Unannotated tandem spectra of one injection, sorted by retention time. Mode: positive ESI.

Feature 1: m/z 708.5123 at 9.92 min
strong (>30%): 495.266 496.269 439.203 440.206
medium (5-30%): 497.272 383.140 551.328 441.210 552.331 57.071 384.144
weak (<5%): 498.275 553.336 327.077

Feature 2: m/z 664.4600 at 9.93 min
strong (>30%): 439.203 495.265 383.140 496.269 440.206
medium (5-30%): 57.071 384.144 327.078
weak (<5%): 497.272 441.209 328.082 551.329 307.109 552.331

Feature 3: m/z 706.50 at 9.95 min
strong (>30%): 495.266 439.203
medium (5-30%): 496.269 383.140 551.328 440.207
weak (<5%): 57.071 706.508 327.076 384.144 552.332

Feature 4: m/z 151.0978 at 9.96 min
strong (>30%): 151.098 111.079 110.072
medium (5-30%): 124.087 109.076 68.050 134.071 83.061 67.030 69.045 84.056 135.092 82.066
weak (<5%): 97.076

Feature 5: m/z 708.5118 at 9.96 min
strong (>30%): 495.266 496.269 439.203
medium (5-30%): 440.207 383.141 551.328 497.273 57.071 552.331 85.076 384.144
weak (<5%): 441.210 87.092 327.078

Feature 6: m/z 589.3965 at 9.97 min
strong (>30%): 589.396 477.271 421.209 533.334
medium (5-30%): 289.137 306.163 250.101 245.153 478.274 365.146 534.337 233.074 231.098 309.084

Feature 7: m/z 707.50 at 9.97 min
strong (>30%): 495.266 439.203 496.269
medium (5-30%): 440.207 383.140 551.329 57.071 85.077 552.333 707.501
weak (<5%): 497.275 384.144 327.077 58.066

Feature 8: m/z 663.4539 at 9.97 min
strong (>30%): 439.203 495.266 383.141
medium (5-30%): 496.269 440.206 57.071 327.077
weak (<5%): 384.145 551.328 307.108

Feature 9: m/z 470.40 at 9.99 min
strong (>30%): 83.086 452.388 470.398
medium (5-30%): 69.070 453.392 58.029 55.055 81.070 57.071 97.101 60.045 71.086 314.248
weak (<5%): 159.117

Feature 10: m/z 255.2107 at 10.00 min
strong (>30%): 255.210 159.117 173.132 147.117
medium (5-30%): 145.101 95.086 161.132 133.101 109.101 199.148 81.070 121.101 93.070 107.086

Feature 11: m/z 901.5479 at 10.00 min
strong (>30%): 563.228 623.249
medium (5-30%): 564.232 622.242 624.253 489.191 579.263 519.240 490.197
weak (<5%): 549.213 491.205 562.217 69.070 81.070

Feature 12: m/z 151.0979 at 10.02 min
strong (>30%): 151.098 111.079 110.072
medium (5-30%): 124.087 109.076 134.071 68.050 83.061 69.045 67.030 84.056 110.083 135.092
weak (<5%): 97.076

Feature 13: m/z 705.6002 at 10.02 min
strong (>30%): 705.598 495.265
medium (5-30%): 439.203 551.327 383.144
weak (<5%): 57.071 58.066 74.097 109.102 100.989 306.376 51.898 268.941

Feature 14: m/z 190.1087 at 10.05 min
strong (>30%): 149.082 148.087 190.108 107.061 150.090 163.098
medium (5-30%): 122.071 80.050 173.082 67.030 108.055 110.072 81.045 66.034

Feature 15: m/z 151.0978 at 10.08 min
strong (>30%): 151.098 111.079 110.072
medium (5-30%): 124.087 109.076 134.071 68.050 69.045 83.061 67.030 84.056 135.091 97.076 82.066

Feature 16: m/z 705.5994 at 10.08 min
strong (>30%): 705.598
medium (5-30%): 495.266 439.203
weak (<5%): 551.328 81.070 383.143 121.101 506.570 462.350 67.055 154.186 53.970 91.873

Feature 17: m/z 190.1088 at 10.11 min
strong (>30%): 149.082 190.108 148.087 150.090 107.061 80.050
medium (5-30%): 163.098 108.056 173.082 122.071 67.030 110.072 109.076 66.035

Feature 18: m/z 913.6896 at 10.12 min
strong (>30%): 469.329
medium (5-30%): 451.318 470.332
weak (<5%): 452.320

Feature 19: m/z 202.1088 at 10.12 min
strong (>30%): 161.082
medium (5-30%): 120.056 202.109 162.088 79.030 93.045 63.941
weak (<5%): 134.072 179.093 121.064 102.092 114.956 175.097 119.060

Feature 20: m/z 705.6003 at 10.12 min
strong (>30%): 705.604
medium (5-30%): 495.266 439.203
weak (<5%): 496.267 58.066 65.914 383.141 65.911 575.279 551.325 65.906 95.086 167.146 417.153

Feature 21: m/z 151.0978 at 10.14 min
strong (>30%): 151.098 111.079 110.072
medium (5-30%): 109.076 124.087 134.071 67.030 68.050 69.045 83.061 84.056 82.066 68.033
weak (<5%): 135.092

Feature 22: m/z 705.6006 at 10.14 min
strong (>30%): 705.599
medium (5-30%): 495.264
weak (<5%): 439.199 129.163 58.066 607.421 97.101 514.497 282.167 327.701 73.072 159.133

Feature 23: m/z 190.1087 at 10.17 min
strong (>30%): 149.082 148.087 190.108 107.061 80.050 150.090
medium (5-30%): 173.082 108.056 67.030 122.071 163.097 110.072 66.035 81.045

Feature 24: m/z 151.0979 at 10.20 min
strong (>30%): 151.098 111.079 110.072
medium (5-30%): 124.087 109.076 134.071 83.061 68.050 69.045 84.056 67.030
weak (<5%): 135.092 82.066 97.076

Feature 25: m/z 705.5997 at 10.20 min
strong (>30%): 705.602
medium (5-30%): 495.264
weak (<5%): 439.207 451.088 107.085 372.992 406.446 684.390 112.901

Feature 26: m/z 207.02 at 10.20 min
strong (>30%): 115.964
medium (5-30%): 133.975 137.082
weak (<5%): 95.061 165.113 179.093 112.087 148.087 165.077 184.001 156.991 161.082 189.114 150.103

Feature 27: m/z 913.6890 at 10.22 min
strong (>30%): 469.329
medium (5-30%): 451.318 470.332
weak (<5%): 452.320 64.012

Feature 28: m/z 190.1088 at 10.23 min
strong (>30%): 149.082 148.087 190.108 107.061 150.090 80.050
medium (5-30%): 108.056 163.097 67.030 122.071 173.082 110.071 109.076 111.080

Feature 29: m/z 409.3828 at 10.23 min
strong (>30%): 95.086 137.132 81.070 109.101 123.117 121.101 135.117
medium (5-30%): 308.808 149.132 107.086 69.071 314.819 163.148 318.791

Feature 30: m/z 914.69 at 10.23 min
strong (>30%): 469.329 470.332
medium (5-30%): 451.318 452.321
weak (<5%): 471.335

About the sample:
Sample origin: Euphorbiaceae
Acquired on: Q-Exactive Plus
Preparation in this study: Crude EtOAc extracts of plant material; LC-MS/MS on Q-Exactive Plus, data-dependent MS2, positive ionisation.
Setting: New Caledonia
Material: plant crude extract
Method: Q-Exactive Plus, ddMS2, positive mode
Extract: ethyl acetate
Data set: New Caledonian Euphorbiaceae part2
